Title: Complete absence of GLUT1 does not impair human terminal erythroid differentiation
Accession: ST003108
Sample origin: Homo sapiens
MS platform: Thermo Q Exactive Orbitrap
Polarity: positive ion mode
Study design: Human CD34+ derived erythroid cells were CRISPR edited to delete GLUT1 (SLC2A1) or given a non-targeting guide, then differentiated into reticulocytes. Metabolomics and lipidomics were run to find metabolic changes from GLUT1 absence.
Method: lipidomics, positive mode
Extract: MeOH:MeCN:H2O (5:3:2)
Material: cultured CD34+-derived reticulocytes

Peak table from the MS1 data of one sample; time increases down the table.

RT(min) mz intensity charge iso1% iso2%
3.17 799.668 1.6e6 - - -
3.17 824.650 7.6e5 1 45 -
3.17 634.540 7.2e5 1 38 -
3.20 780.588 6.4e6 1 49 17
3.20 774.635 1.0e6 1 45 -
3.20 730.573 1.0e6 1 45 -
3.20 802.571 7.2e5 1 52 -
3.20 611.540 3.4e5 - - -
3.20 260.117 1.9e5 - - -
3.20 263.170 1.8e5 - - -
3.20 313.273 1.7e5 - - -
3.22 813.683 1.7e7 1 53 15
3.22 835.665 1.5e6 1 55 -
3.22 788.671 4.7e5 1 27 -
3.22 850.667 4.5e5 - - -
3.22 806.604 2.6e5 - - -
3.22 851.636 2.0e5 - - -
3.24 839.699 4.1e5 - - -
3.24 354.285 2.1e5 1 15 -
3.26 203.113 3.0e5 - - -
3.26 219.090 2.1e5 1 14 -
3.31 878.699 2.3e5 - - -
3.48 399.178 5.8e5 1 22 -
3.48 381.167 2.5e5 1 26 -
3.57 441.225 2.3e5 - - -
3.65 796.738 3.2e5 - - -
3.68 810.754 3.1e5 - - -
3.70 824.769 4.3e5 - - -
3.76 149.023 8.3e5 - - -
3.76 338.341 3.4e5 - - -
3.76 478.389 2.7e5 1 35 -
3.89 197.201 1.6e6 - - -
3.89 251.164 3.9e5 1 18 -
3.89 485.273 3.9e5 - - -
3.92 183.186 1.5e6 - - -
3.92 478.316 9.7e5 - - -
3.92 155.154 7.5e5 1 10 -
3.92 359.205 6.5e5 1 12 -
3.92 130.159 6.1e5 - - -
3.92 419.243 4.5e5 1 23 -
3.92 141.139 4.1e5 - - -
3.92 526.316 3.0e5 - - -
3.92 419.262 2.6e5 - - -
3.94 256.263 1.2e6 - - -
3.94 169.170 8.1e5 - - -
3.94 418.222 3.1e5 1 27 -
3.94 436.233 2.7e5 - - -
3.94 138.091 1.8e5 - - -
3.94 448.269 1.8e5 - - -
3.96 191.107 7.7e5 1 14 -
4.00 135.080 4.0e5 1 11 -
4.00 184.189 1.8e5 - - -
4.02 284.295 7.0e5 - - -
4.02 257.267 1.9e5 - - -
4.13 436.269 1.5e6 1 27 4
4.13 484.269 1.3e6 - - -
4.15 394.222 4.2e6 1 23 3
4.15 376.212 3.7e6 1 23 3
4.15 418.258 1.0e6 - - -
4.15 466.259 6.2e5 - - -
4.15 377.196 4.3e5 - - -
4.15 479.320 3.0e5 - - -
4.18 210.120 3.4e5 - - -
4.18 431.243 1.6e5 1 23 -
4.26 209.117 2.6e6 - - -
4.26 198.205 2.1e5 - - -
4.59 467.262 2.0e5 - - -
4.61 358.201 2.7e6 - - -
4.61 290.081 3.1e5 - - -
4.61 167.154 2.5e5 - - -
4.63 247.051 5.3e5 - - -
4.70 271.050 1.7e5 - - -
4.76 146.154 4.3e5 1 10 -
4.76 225.209 1.7e5 - - -
4.78 132.138 3.9e6 1 8 -
4.78 249.254 1.1e6 1 14 -
4.78 200.059 6.4e5 - - -
4.78 219.030 5.9e5 - - -
4.78 219.090 5.5e5 - - -
4.78 263.269 3.7e5 1 15 -
4.78 204.995 2.7e5 - - -
4.78 263.170 2.3e5 - - -
4.78 224.026 2.2e5 - - -
4.78 260.117 2.1e5 - - -
4.81 199.001 2.6e6 1 7 39
4.81 139.988 1.5e6 1 5 44
4.81 235.238 1.0e6 1 11 -
4.81 218.032 9.7e5 - - -
4.81 199.999 8.8e5 1 6 -
4.81 159.019 8.1e5 1 5 45
4.81 203.113 5.3e5 - - -
4.81 181.014 5.3e5 - - -
4.81 261.181 4.5e5 - - -
4.81 184.082 4.2e5 - - -
4.81 178.050 4.1e5 - - -
4.81 140.986 3.9e5 - - -
4.81 220.028 3.8e5 - - -
4.81 158.011 3.2e5 - - -
4.81 197.022 3.1e5 - - -
4.81 155.995 2.6e5 - - -
